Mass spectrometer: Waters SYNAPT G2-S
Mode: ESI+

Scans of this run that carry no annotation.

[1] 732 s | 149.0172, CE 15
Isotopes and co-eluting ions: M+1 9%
strong (>30%): 149.0182 121.0213 107.0665
medium (5-30%): 126.0955 123.0274 120.0822 110.0658 93.0264 74.0183 65.0296

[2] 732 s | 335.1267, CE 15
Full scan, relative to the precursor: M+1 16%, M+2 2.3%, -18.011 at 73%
strong (>30%): 335.1298 305.0814 290.7319 269.0610 253.1338 229.1936 198.1095 193.0824 189.8571 175.1423

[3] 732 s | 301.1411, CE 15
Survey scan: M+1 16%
strong (>30%): 257.1026 205.8265 191.0597 184.0860 149.1099 123.0850 121.0945 110.9686 78.9343 69.9299

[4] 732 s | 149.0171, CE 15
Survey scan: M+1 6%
strong (>30%): 121.0226 90.8632
medium (5-30%): 149.0165 106.0448 105.0255 78.0597

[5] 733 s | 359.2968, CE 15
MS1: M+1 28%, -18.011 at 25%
strong (>30%): 359.2972 177.1201 135.1092 133.0936 121.0932 119.0784 107.0771 95.0792 81.0630 67.0472

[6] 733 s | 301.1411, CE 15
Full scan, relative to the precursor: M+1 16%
strong (>30%): 301.1419 286.0408 255.0146 247.1667 191.0971 135.0735
medium (5-30%): 282.0443 257.1483 201.0369 69.0267

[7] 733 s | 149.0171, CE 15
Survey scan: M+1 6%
strong (>30%): 112.0767 93.0263 91.0331 65.0318

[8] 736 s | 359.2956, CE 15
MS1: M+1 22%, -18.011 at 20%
strong (>30%): 256.1782 251.3143 239.8540 160.1155 147.1115 145.0963 121.0932 105.0612 95.0798 93.0633

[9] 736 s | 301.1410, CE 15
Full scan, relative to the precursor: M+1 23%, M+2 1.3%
strong (>30%): 257.1235 237.2411 218.1063 200.0912 187.1094 184.0476 179.1320 136.0813 95.0529 84.0740

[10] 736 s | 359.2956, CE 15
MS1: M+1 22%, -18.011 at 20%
strong (>30%): 359.2971 320.2795 279.0931 212.1286 195.1337 189.1592 150.1326 135.1106 129.0580 116.9768

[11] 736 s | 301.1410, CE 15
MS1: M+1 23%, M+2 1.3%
strong (>30%): 287.1067 246.0613 228.1402 199.1273 172.8926 172.8567 165.0642 155.0763 136.0278 76.9966

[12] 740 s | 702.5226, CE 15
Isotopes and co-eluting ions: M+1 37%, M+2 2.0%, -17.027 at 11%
strong (>30%): 227.1966
medium (5-30%): 702.5234 570.9675 449.7993 228.2011 187.1949
weak (<5%): 686.4894 685.4988 387.0428 163.1343
